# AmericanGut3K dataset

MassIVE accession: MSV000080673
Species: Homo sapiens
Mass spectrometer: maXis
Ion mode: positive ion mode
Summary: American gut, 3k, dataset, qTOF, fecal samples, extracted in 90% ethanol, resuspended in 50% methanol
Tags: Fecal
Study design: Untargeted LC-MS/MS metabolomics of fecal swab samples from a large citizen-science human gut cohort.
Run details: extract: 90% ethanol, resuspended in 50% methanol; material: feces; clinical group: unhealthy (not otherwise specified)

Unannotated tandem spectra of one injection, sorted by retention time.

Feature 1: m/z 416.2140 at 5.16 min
mz,intensity
107.0852,20
119.0848,999
120.0883,101
135.0800,118
136.0823,21
147.0664,21
416.2085,23

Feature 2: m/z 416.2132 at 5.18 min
mz,intensity
119.0846,999
120.0879,126
133.0627,22
135.0796,235
147.0635,25
355.2652,22
416.2159,39

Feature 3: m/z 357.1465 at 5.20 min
mz,intensity
81.0671,60
91.0522,83
134.1014,101
146.0745,54
147.1171,107
149.0949,72
161.1358,83
167.0722,78
178.0879,113
205.1216,57
209.1369,66
212.1587,119
213.1635,69
219.1626,83
221.1482,75
222.1504,86
237.1860,69
256.2098,57
261.1881,81
297.2148,72
307.1366,98
313.1744,60
314.1742,51
315.1701,57
320.1803,57
332.1263,54
333.1855,57
338.2830,78
339.2611,78
340.2774,78
355.1579,72
355.2671,60
355.3136,78
357.1487,999

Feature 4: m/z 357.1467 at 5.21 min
mz,intensity
99.0437,58
99.0782,122
135.0022,112
135.1249,150
147.1136,75
150.0970,122
171.0123,71
189.1636,122
192.1824,112
207.1776,71
221.1502,119
237.1621,92
237.1800,82
257.2165,109
258.2298,68
261.1874,143
277.9163,65
312.0994,65
315.1787,146
319.2173,61
331.1949,109
335.1952,126
341.2133,99
341.2509,68
353.0477,71
355.1292,68
355.1817,61
355.2812,88
357.1472,999

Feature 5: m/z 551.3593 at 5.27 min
mz,intensity
81.0532,70
107.0907,85
131.0834,125
133.0849,150
134.0912,97
136.1109,317
137.1126,112
147.1211,80
169.0871,72
175.0983,90
180.1046,689
181.1098,110
185.1527,115
187.1611,77
259.1791,999
260.1859,117
265.1566,82
279.2399,102
303.1723,82
305.1859,365
306.1957,115
308.1814,92
315.1666,80
323.2578,90
349.2022,75
358.1582,82
377.2498,75
397.3018,92
426.2695,225
433.2088,77
457.2120,77
471.2687,85
489.2849,72
493.2428,152
534.2877,95
549.2922,77

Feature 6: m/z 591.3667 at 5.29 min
mz,intensity
89.0615,61
96.0866,68
129.0479,61
131.0854,66
147.1149,72
168.0731,83
177.1143,86
183.1118,81
200.1318,88
221.1328,68
227.2006,61
229.0515,61
235.1245,94
241.1301,70
259.1455,75
262.1891,77
273.1672,66
276.1971,79
286.3364,86
300.1342,61
301.1528,468
302.1634,130
303.1653,108
329.2171,79
405.1615,79
409.2602,110
446.7835,83
453.2623,66
466.2354,121
467.2547,64
478.4424,86
515.2753,88
545.3677,176
588.3929,70
589.3629,439
591.3743,999

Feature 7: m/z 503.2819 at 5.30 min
mz,intensity
95.0831,131
109.1011,112
119.0872,103
128.0680,60
128.9633,84
133.0870,84
136.1196,69
137.0448,64
146.1041,69
151.0701,64
185.1301,99
198.0941,62
205.1683,90
210.0673,67
233.1512,114
247.1674,191
249.1926,97
249.2179,60
263.0809,58
296.0952,64
303.2052,60
323.2647,64
343.1711,64
366.2245,69
399.2350,125
420.2542,105
427.2293,64
444.2454,60
451.3123,75
457.2733,183
468.3397,75
482.1849,60
487.2337,60
501.2986,333
501.3653,95
503.2849,999

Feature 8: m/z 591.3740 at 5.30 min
mz,intensity
84.0786,70
113.0579,55
133.0807,58
159.1172,86
165.1656,68
170.0865,78
189.0963,66
196.0173,60
199.1306,107
213.1103,86
225.0505,64
239.1520,64
253.1134,49
260.1411,55
269.1201,55
273.1644,95
275.1987,72
301.1544,329
302.1569,53
303.1604,58
313.1376,68
313.2688,55
319.2559,49
350.1532,49
391.1447,72
397.1407,56
467.2370,68
471.2260,64
515.4211,51
527.1744,56
542.3576,62
559.2872,115
588.2925,97
589.2805,76
589.3544,417
591.3702,999

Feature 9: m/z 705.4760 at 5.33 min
mz,intensity
135.1164,25
147.1165,20
161.1302,35
163.1481,33
175.1454,31
195.1349,33
201.1649,26
207.1374,40
215.1802,36
221.1522,23
229.1917,24
243.2092,41
247.1684,45
249.1835,29
261.1842,23
275.1969,28
321.2569,25
337.2528,51
339.2689,81
355.2606,98
356.2660,20
357.2794,999
358.2821,247
373.2753,79
375.2921,106
376.2944,33

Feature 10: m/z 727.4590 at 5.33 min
mz,intensity
133.0845,42
295.2274,20
313.1987,20
323.2538,59
335.1714,42
335.2224,71
339.2519,22
357.2809,64
358.2867,39
359.2815,31
391.9593,22
411.3272,28
413.2663,170
414.2661,46
415.2812,999
416.2831,306
417.2827,30
433.2911,208
434.3052,34
485.2622,33
591.8066,22
607.3254,21
665.3060,20
721.3134,28
724.3275,61
724.4421,28
725.3313,89
727.4620,26

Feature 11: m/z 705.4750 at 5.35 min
mz,intensity
119.0839,26
121.1004,40
131.0831,20
135.1180,37
145.0997,27
149.1312,25
163.1465,26
173.1333,36
175.1446,38
195.1340,29
215.1805,23
221.1533,58
235.1658,27
247.1684,42
249.1852,30
261.1851,33
319.2393,29
321.2598,24
337.2517,104
338.2545,37
339.2658,79
340.2675,46
355.2632,209
356.2690,93
357.2805,999
358.2831,314
359.2880,31
373.2740,151
374.2786,88
375.2852,88
376.2895,31

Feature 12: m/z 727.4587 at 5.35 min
mz,intensity
89.0597,26
180.1010,27
269.2557,24
321.2354,24
323.2597,80
335.2198,55
337.1053,29
339.2516,23
353.2201,22
357.2794,136
358.2872,43
359.3004,24
364.6847,23
373.2770,36
375.2954,21
410.3380,31
413.2641,477
414.2748,103
415.2817,999
416.2805,219
417.2834,32
418.0895,28
433.2944,209
434.2946,44
485.2621,30
637.0394,22
665.3018,23
667.3027,43
667.3826,22
669.2979,32
721.3382,22
724.3015,30
724.3348,34
724.4316,38
725.3354,89
725.4934,25

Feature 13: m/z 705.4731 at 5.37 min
mz,intensity
133.0977,23
135.1158,39
145.1023,26
147.1189,37
161.1340,32
171.1192,23
175.1522,21
189.1613,22
193.1212,20
199.1446,37
209.1601,22
211.1487,32
215.1823,21
221.1535,59
223.1501,28
225.1634,35
227.1791,25
229.1581,26
243.2127,22
249.1928,27
275.1996,26
337.2544,151
338.2545,61
339.2648,86
355.2634,389
356.2640,97
357.1663,24
357.2784,999
358.2813,173
373.2731,370
374.2781,89
375.2873,83
376.2922,22
646.3167,21
702.4144,28
703.4439,26

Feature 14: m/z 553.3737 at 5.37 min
mz,intensity
107.0861,21
120.0834,37
126.0914,26
131.0847,24
136.1093,116
138.0904,69
171.1329,26
180.1006,999
181.1054,47
189.9823,22
259.1780,123
260.1804,46
261.1959,200
262.2029,75
301.1987,32
305.1888,211
306.1874,85
373.1997,31
433.2213,27
553.3698,41

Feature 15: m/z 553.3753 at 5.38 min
mz,intensity
120.0821,31
136.1106,187
137.1144,24
138.1258,25
155.0068,23
180.1009,999
181.1033,99
231.1833,24
233.0684,21
247.9399,21
259.1753,64
261.1952,267
262.1958,79
269.2146,27
301.1861,27
305.1878,291
306.1863,25
321.2661,26
357.1569,26
426.2766,28
493.2415,30
551.3615,23
553.3758,79

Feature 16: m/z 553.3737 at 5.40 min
mz,intensity
85.1029,36
133.0839,32
135.1180,39
136.1115,168
158.9947,30
159.1143,39
162.7964,38
171.1349,41
175.1495,63
180.1011,999
181.1067,189
238.1366,35
259.1767,87
261.1953,123
262.1919,66
263.2024,30
266.7079,35
267.1906,51
277.1222,39
286.1615,36
290.1553,42
296.8898,38
305.1182,55
305.1887,456
306.1823,58
317.0675,30
375.2001,49
375.2352,35
433.1902,37
494.3170,37
516.4001,37
522.7242,41
525.2921,39
531.2131,31
547.2084,32
547.3212,31

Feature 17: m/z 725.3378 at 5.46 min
mz,intensity
89.0580,367
101.9686,125
117.0718,224
123.0819,115
137.1303,112
183.1151,149
225.1582,159
226.1091,121
269.2062,128
283.2046,205
345.1989,121
371.1665,131
405.2458,184
415.2704,159
425.2210,118
426.2388,168
485.2566,149
545.2689,258
605.2872,233
607.2737,168
645.3259,174
663.3979,112
665.3129,370
666.3260,243
667.2920,280
668.2980,125
687.8566,143
693.5020,115
705.4045,196
712.9271,137
721.4207,152
722.3903,146
723.2695,152
723.3214,115
723.4158,168
725.3462,999

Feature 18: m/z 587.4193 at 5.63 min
mz,intensity
89.0594,35
133.0854,48
199.1688,999
200.1728,123
569.3900,132
570.3922,46
587.4188,118

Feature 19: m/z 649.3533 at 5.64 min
mz,intensity
124.9987,213
125.1329,226
128.0636,380
129.0662,232
131.0865,213
145.1022,374
166.1363,232
173.1298,232
179.0434,213
179.0867,245
183.1196,238
186.7774,290
199.1699,651
219.0013,213
227.1774,458
227.2002,586
234.9769,380
245.1334,238
253.1259,213
309.1838,309
319.1237,290
327.1988,290
330.7199,226
345.2096,999
347.2010,219
347.2297,213
401.9067,284
404.2720,238
407.2394,258
527.2860,284
587.2912,503
591.3641,922
617.3719,271
629.4166,354
647.3334,548
647.4366,393

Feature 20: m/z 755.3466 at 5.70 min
mz,intensity
81.0373,94
89.0616,199
133.1020,120
137.1019,133
155.0914,99
168.0985,97
173.1338,246
174.1378,112
175.0338,99
184.0461,89
311.2400,99
375.2077,120
439.7545,94
444.7432,102
459.2954,123
549.1771,94
572.8372,97
573.3150,99
574.3108,102
575.2742,123
576.2897,99
630.6956,105
635.3184,217
636.3098,120
693.3480,175
694.3588,162
695.3257,458
696.3350,115
705.9324,89
737.3874,89
751.4276,214
752.3498,194
752.4128,152
753.2997,139
753.3634,756
755.3472,999

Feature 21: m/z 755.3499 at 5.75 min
mz,intensity
121.0632,48
131.0865,59
135.0839,52
171.1189,48
179.1074,52
183.1165,54
185.1255,64
229.1895,51
251.1411,54
259.1172,68
289.1169,55
295.2251,71
374.2361,52
440.2973,64
453.2637,95
454.2623,69
454.2965,56
467.5660,49
493.0431,52
513.2889,71
514.2927,87
570.1934,52
573.3213,55
575.2990,107
635.3029,108
636.3161,52
670.9099,51
693.3500,204
694.3329,108
695.3287,366
696.3303,204
725.3493,49
752.3433,87
753.3730,585
753.4588,111
755.3564,999

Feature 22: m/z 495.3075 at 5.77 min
mz,intensity
87.9883,132
93.0687,128
95.0815,70
98.9841,118
104.1054,251
105.0667,74
111.1152,79
124.9994,102
133.0661,88
133.0896,114
143.0873,98
155.0099,999
168.1342,65
173.0189,214
177.1626,86
184.0721,683
185.0762,149
199.1659,72
223.2493,67
229.0439,230
231.0635,84
234.1251,116
234.1907,79
247.0561,195
259.1635,67
299.1796,132
432.1562,79
439.2583,70
446.1888,67
446.7948,181
461.3252,72
478.3207,100
482.4940,91
493.2904,77
493.3278,88
495.3067,318

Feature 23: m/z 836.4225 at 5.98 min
mz,intensity
129.0688,375
133.0952,247
141.0668,236
147.1150,148
171.1132,150
177.1082,131
182.1042,128
195.1161,190
197.1346,139
198.1327,159
199.1715,145
209.1328,136
223.1510,159
279.2112,999
280.2109,349
339.2306,437
399.2518,346
459.2709,216
477.1435,122
481.2658,233
495.3418,258
519.2999,227
541.2800,133
600.3117,119
601.2934,238
721.3463,332
737.5024,241
759.3771,264
760.3690,216
779.3665,170
779.4052,136
780.3860,159
781.2851,125
781.3632,562
782.3950,133
834.4665,267

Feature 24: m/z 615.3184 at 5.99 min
mz,intensity
87.0425,65
89.0619,86
123.1149,96
124.0808,65
133.0907,64
148.0723,189
199.1693,326
202.0831,216
203.1424,61
221.1371,75
227.1998,98
245.9377,102
247.9296,67
265.1659,70
267.9396,75
289.2159,70
298.1456,59
301.2178,70
311.1361,67
315.1614,382
316.1744,151
325.1469,92
327.1760,148
338.2036,68
372.2248,64
411.1111,65
428.2234,65
432.2437,75
492.2659,133
493.3393,59
552.2816,219
578.3582,84
606.6794,64
612.3065,999
613.3060,340
615.3156,506

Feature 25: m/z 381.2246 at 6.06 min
mz,intensity
81.0676,51
119.0843,53
128.0580,33
133.0861,62
136.0725,42
158.0987,60
159.0104,53
165.0933,53
169.0273,51
203.1814,31
229.1520,86
255.9729,37
261.1829,49
271.2436,40
287.7450,73
317.1719,44
320.1603,49
321.2080,159
322.2090,33
337.2820,33
342.1790,53
343.1506,33
359.2305,66
360.2284,53
362.2479,58
365.3311,37
368.2705,46
372.2224,68
379.2099,64
379.2478,148
381.2275,999

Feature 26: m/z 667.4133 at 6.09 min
mz,intensity
80.0558,187
87.0443,148
89.0585,817
102.0669,118
121.0647,227
124.0793,435
131.0680,150
133.0842,700
161.1134,122
166.0855,142
177.1095,566
188.1051,283
199.0981,122
199.1229,166
219.1179,173
221.1381,213
227.1977,323
243.1488,130
247.2019,221
248.2090,199
255.1477,132
291.2287,148
297.2423,177
307.2677,140
309.1870,146
317.7088,124
407.2029,233
451.2371,343
495.2531,156
496.2582,152
659.7461,166
660.0607,136
660.4252,130
665.4266,528
665.7612,359
667.4091,999

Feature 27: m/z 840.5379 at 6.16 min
mz,intensity
133.0850,19
227.2010,37
228.2036,27
639.3571,29
836.5889,31
837.5015,57
837.5894,19
838.0053,55
838.5054,28
840.5390,999

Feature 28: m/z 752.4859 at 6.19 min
mz,intensity
133.0857,17
227.2004,26
228.2044,17
359.2942,69
360.2968,19
551.3040,30
748.5287,14
749.4499,18
749.9554,16
752.4857,999

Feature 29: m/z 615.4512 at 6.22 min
mz,intensity
89.0594,43
133.0853,48
177.1115,23
227.2002,999
228.2033,149
597.4208,112
598.4232,38
615.4503,123

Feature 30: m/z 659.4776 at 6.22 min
mz,intensity
89.0591,49
133.0851,60
177.1115,33
227.2002,999
228.2034,160
597.4207,22
641.4473,113
642.4522,42
659.4764,186

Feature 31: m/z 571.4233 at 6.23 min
mz,intensity
89.0595,40
133.0857,41
227.2003,999
228.2039,163
553.3948,170
554.3970,50
571.4243,107

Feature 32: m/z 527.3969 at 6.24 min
mz,intensity
89.0596,27
133.0856,39
227.2003,999
228.2036,164
509.3689,162
510.3716,50
527.3975,52

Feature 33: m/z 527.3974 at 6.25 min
mz,intensity
89.0593,26
133.0852,41
227.2002,999
228.2036,162
229.2063,20
509.3676,181
510.3719,49
527.3975,51

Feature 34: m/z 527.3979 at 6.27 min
mz,intensity
89.0595,22
133.0854,35
227.2002,999
228.2039,155
509.3694,163
510.3722,52
527.3978,54

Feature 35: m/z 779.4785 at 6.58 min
mz,intensity
89.0589,42
133.0832,28
135.0786,20
135.1189,18
159.1237,19
211.1025,18
227.2021,130
228.2072,53
303.2316,39
321.2440,50
325.2743,35
326.7396,24
338.8757,23
349.1834,18
385.2949,24
420.2677,29
463.2577,19
479.2604,51
479.3189,20
483.3078,50
484.3590,27
485.3586,145
486.3682,35
538.9785,19
543.3302,19
579.2838,36
723.3986,28
725.3746,29
748.4741,22
775.5190,89
775.9908,25
776.4777,53
777.4161,51
777.4979,186
777.9637,23
779.4746,999

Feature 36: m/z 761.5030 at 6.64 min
mz,intensity
87.0413,18
89.0587,44
121.0630,14
124.1180,13
133.0871,23
183.1304,14
184.0717,18
199.1687,15
225.1735,13
227.2004,38
228.2045,25
271.2234,18
294.1237,13
307.2624,15
309.2678,22
321.2425,21
323.2585,21
325.2706,20
326.2825,31
463.2585,16
465.2982,14
467.2570,14
525.3138,22
585.3360,44
626.3668,14
645.3428,24
704.4379,15
731.7853,17
757.5612,19
758.0107,29
758.4754,30
758.5170,39
759.0043,15
759.1178,14
759.5267,40
761.5013,999

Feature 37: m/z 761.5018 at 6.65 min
mz,intensity
85.1029,18
89.0602,26
90.0635,26
133.0868,36
137.0973,15
184.0722,32
227.1905,29
227.2146,19
243.1431,14
283.2672,20
297.1797,15
308.2653,14
309.2758,19
325.2729,28
326.2737,20
363.2076,15
383.2967,17
393.1722,14
461.3017,27
463.2720,17
465.2984,33
525.3320,34
559.3862,15
565.4813,17
585.3368,39
598.4368,15
601.3361,15
645.3614,24
646.3646,14
705.3712,20
757.5002,16
758.4953,34
758.5630,36
759.4798,52
759.9769,17
761.5038,999

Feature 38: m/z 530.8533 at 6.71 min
mz,intensity
81.0688,23
89.0586,86
133.0858,151
137.1346,29
144.0763,38
166.0874,46
177.1092,43
221.1340,41
255.2323,999
256.2342,197
257.2394,32
276.1632,20
457.2715,47
513.3298,46
522.3366,107
522.8459,59
529.3000,334
530.8550,47

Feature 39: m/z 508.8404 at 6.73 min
mz,intensity
85.1006,24
87.0438,27
89.0581,86
133.0846,89
177.1122,54
210.1165,28
211.2112,25
227.2003,466
228.2029,70
232.1285,26
255.2306,999
256.2349,153
293.2045,25
315.2137,31
465.3399,22
493.3342,34
500.3234,28
500.8307,43
506.3380,26
507.2971,51
508.8457,36

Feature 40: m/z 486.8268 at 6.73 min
mz,intensity
89.0589,78
97.1019,26
133.0849,108
177.1127,52
211.2033,55
255.2314,999
256.2352,146
257.2368,24
373.2144,22
413.2511,33
478.3080,43
478.8145,30
485.2701,72
486.8237,38
